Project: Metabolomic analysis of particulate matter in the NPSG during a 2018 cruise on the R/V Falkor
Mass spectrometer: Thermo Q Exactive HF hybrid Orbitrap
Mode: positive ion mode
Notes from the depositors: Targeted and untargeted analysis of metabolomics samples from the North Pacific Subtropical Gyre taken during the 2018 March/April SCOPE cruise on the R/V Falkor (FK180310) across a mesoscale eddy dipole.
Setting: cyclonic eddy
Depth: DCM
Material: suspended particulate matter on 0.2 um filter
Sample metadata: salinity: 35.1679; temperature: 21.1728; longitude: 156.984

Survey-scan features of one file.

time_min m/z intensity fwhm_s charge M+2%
9.30 707.076 1.6e6 55 1 -
9.30 551.062 1.5e6 39 - -
9.30 716.062 1.5e6 40 - -
9.30 342.044 1.2e6 55 - -
9.30 555.056 1.0e6 39 - -
9.30 391.053 1.0e6 55 - -
9.30 393.050 1.0e6 54 - -
9.30 721.055 9.9e5 53 1 -
9.30 285.047 9.8e5 55 - -
9.30 550.063 8.4e5 39 - -
9.30 442.060 7.7e5 52 - -
9.30 605.063 7.4e5 39 - -
9.30 283.050 6.5e5 47 - -
9.30 287.044 6.5e5 51 - -
9.30 181.038 6.3e5 51 - -
9.30 450.048 6.1e5 48 - -
9.30 874.074 5.8e5 30 1 60
9.30 873.075 5.6e5 26 - -
9.30 658.067 5.3e5 41 1 -
9.30 95.044 5.2e5 143 - -
9.30 606.062 5.1e5 30 - -
9.30 418.553 4.8e5 36 - -
9.30 121.068 4.8e5 4 - -
9.30 127.087 4.5e5 5 - -
9.30 662.061 4.2e5 46 - -
9.30 94.546 3.9e5 70 - -
9.32 497.060 1.3e6 43 - -
9.32 501.054 1.3e6 44 - -
9.32 115.087 1.3e6 4 - -
9.32 103.087 1.1e6 4 - -
9.32 607.060 8.3e5 38 - -
9.32 503.051 6.6e5 41 - -
9.32 872.077 5.5e5 28 - -
9.32 130.098 4.2e5 5 - -
9.32 73.077 3.8e5 4 - -
9.36 60.064 1.3e6 6 - -
9.36 660.064 5.2e5 44 - -
9.36 609.057 3.8e5 39 - -
9.36 60.058 3.7e5 5 - -
9.40 495.063 4.7e5 45 - -
9.49 170.994 6.5e5 68 1 -
9.49 252.144 5.8e5 10 - -
9.52 152.983 1.7e6 69 1 78
9.52 198.004 8.9e5 67 - -
9.53 194.010 4.4e6 74 - -
9.53 179.074 9.9e5 19 1 6
9.53 164.960 5.0e5 64 - -
9.56 196.007 3.7e6 74 - -
9.58 195.010 5.1e5 70 - -
9.61 207.984 6.7e5 70 - -
9.61 205.986 5.6e5 72 1 -
9.62 166.957 5.1e5 66 1 45
9.62 211.984 4.3e5 31 - -
9.64 198.011 2.8e6 54 1 32
9.64 156.984 1.8e6 39 - -
9.64 289.930 9.8e5 27 1 56
9.64 287.932 6.0e5 27 1 -
9.64 172.991 5.4e5 64 - -
9.66 158.981 6.1e5 31 - -
9.67 258.110 1.0e6 15 - -
9.67 132.077 8.9e5 22 1 -
9.69 209.987 5.9e5 60 - -
9.69 115.958 4.3e5 30 - -
9.73 87.092 4.0e6 4 - -
9.73 111.092 1.1e6 4 - -
9.73 198.965 1.0e6 4 - -
9.73 200.962 8.1e5 4 - -
9.73 64.017 5.7e5 4 - -
9.73 101.071 5.4e5 4 - -
9.73 124.087 5.0e5 368 - -
9.75 257.990 4.0e5 10 1 108
9.76 182.033 9.9e6 21 1 45
9.76 141.007 2.8e6 19 1 45
9.76 198.997 8.9e5 6 1 55
9.76 159.017 8.2e5 27 1 46
9.76 240.023 6.4e5 14 1 52
9.76 186.028 4.5e5 22 - -
9.78 214.975 4.1e5 7 - -
9.78 93.074 4.0e5 11 - -
9.79 193.053 9.9e5 10 1 -
9.79 157.074 6.6e5 16 1 6
9.81 124.044 1.3e6 195 - -
9.81 225.021 8.4e5 177 - -
9.81 239.022 7.7e5 53 - -
9.81 165.071 6.2e5 195 - -
9.81 151.035 6.0e5 195 - -
9.82 125.038 4.5e6 195 - -
9.82 181.031 4.4e6 191 - -
9.82 199.042 9.0e5 177 - -
9.82 313.000 6.9e5 177 1 -
9.84 62.061 6.7e6 57 - -
9.84 82.014 1.3e6 195 - -
9.87 126.022 4.1e5 19 - -
9.88 164.067 2.4e7 195 1 15
9.88 183.029 1.2e6 169 - -
9.90 123.041 3.0e7 195 1 -
9.90 139.018 5.1e6 194 - -
9.90 197.009 1.4e6 191 - -
9.90 209.048 5.9e5 20 1 -
9.90 269.011 3.9e5 177 - -
9.96 147.077 1.2e6 19 1 -
9.96 130.050 7.0e5 14 - -
9.97 87.092 6.0e6 4 - -
9.97 111.092 1.2e6 4 - -
9.97 101.071 8.8e5 4 - -
9.97 64.017 7.7e5 4 - -
9.97 97.077 4.3e5 4 - -
9.97 89.071 3.7e5 4 - -
10.08 372.190 6.4e5 13 - -
10.14 130.050 4.0e5 11 - -
10.17 367.094 1.1e6 36 - -
10.17 309.041 4.5e5 45 - -
10.19 90.056 6.8e5 15 - -
10.26 104.071 8.4e5 93 - -
10.35 138.091 3.4e6 422 - -
10.35 312.041 7.1e5 50 - -
10.49 152.071 7.9e5 418 - -
10.64 128.954 2.2e6 4 - -
10.73 128.954 1.1e6 8 - -
10.73 120.973 3.9e5 5 - -
10.74 353.056 5.2e5 33 1 -
10.89 148.060 2.4e6 14 1 -
10.89 130.050 5.0e5 16 - -
10.91 171.113 5.3e5 202 - -
10.91 100.076 4.8e5 622 - -
10.92 84.045 3.9e5 14 - -
10.95 353.936 1.1e6 312 - -
10.97 111.081 6.7e5 207 - -
10.99 97.065 7.8e5 511 - -
10.99 100.025 7.1e5 194 - -
10.99 168.066 3.9e5 407 - -
10.99 109.065 3.9e5 508 - -
10.99 115.076 3.8e5 205 - -
11.00 296.046 8.4e5 174 - -
11.00 143.049 7.3e5 195 - -
11.00 183.102 4.0e5 418 - -
11.09 128.954 4.3e5 5 - -
11.27 97.992 2.6e6 194 - -
11.32 155.982 5.1e5 190 - -
11.38 141.051 4.7e6 195 - -
11.39 128.954 2.3e6 4 - -
11.39 180.045 9.8e5 195 - -
11.56 95.086 4.8e5 206 - -
11.56 118.065 4.5e5 528 - -
11.56 139.075 3.8e5 474 - -
11.97 128.954 2.6e6 5 - -
12.12 312.041 6.6e5 92 - -
12.16 62.061 5.7e6 92 - -
12.25 128.954 3.0e6 4 - -
12.30 142.052 6.2e5 195 - -
12.40 166.046 9.2e5 194 1 -
12.51 128.954 5.6e6 4 - -
12.57 128.954 1.0e7 4 - -
12.69 128.954 5.4e6 4 - -
12.69 122.007 2.3e6 5 1 14
12.69 62.982 2.3e6 5 - -
12.69 120.973 1.5e6 4 - -
12.69 87.092 7.3e5 4 - -
12.69 64.017 5.9e5 6 - -
12.69 163.033 5.2e5 6 - -
12.87 128.954 1.7e6 4 - -
12.87 87.092 1.1e6 4 - -
12.87 62.982 9.3e5 5 - -
12.87 120.973 6.8e5 4 - -
12.98 142.939 3.8e6 4 - -
12.98 87.092 2.9e6 4 - -
12.98 224.979 1.1e6 4 - -
12.98 111.092 6.3e5 4 - -
12.98 101.071 5.8e5 4 - -
12.98 64.017 5.0e5 4 - -
12.98 89.072 3.8e5 4 - -
13.13 137.983 2.9e6 4 - -
13.13 252.977 2.0e6 4 - -
13.13 470.882 1.4e6 4 1 30
13.13 142.939 1.4e6 7 - -
13.13 396.914 1.1e6 5 1 27
13.13 87.092 1.1e6 4 - -
13.13 367.971 9.6e5 4 - -
13.13 482.966 8.2e5 4 - -
13.13 597.959 7.3e5 4 - -
13.13 224.979 6.0e5 4 - -
13.13 322.946 5.6e5 5 - -
13.13 111.092 5.3e5 4 - -
13.13 179.010 5.0e5 4 - -
13.13 585.877 4.9e5 5 - -
13.13 712.953 4.4e5 5 - -
13.13 235.951 4.2e5 4 - -
13.13 64.017 3.8e5 4 - -
13.15 319.988 7.3e5 42 - -
13.15 114.559 4.7e5 57 - -
13.16 812.905 7.2e5 29 - -
13.17 695.914 3.4e6 29 - -
13.17 711.892 5.6e5 30 - -
13.19 248.022 1.2e7 29 - -
13.19 391.958 7.3e6 37 1 24
13.19 478.010 4.3e6 27 1 17
13.19 333.969 1.0e6 42 - -
13.19 575.977 4.9e5 24 - -
13.21 94.046 4.1e6 512 - -
13.21 317.991 3.2e6 42 1 -
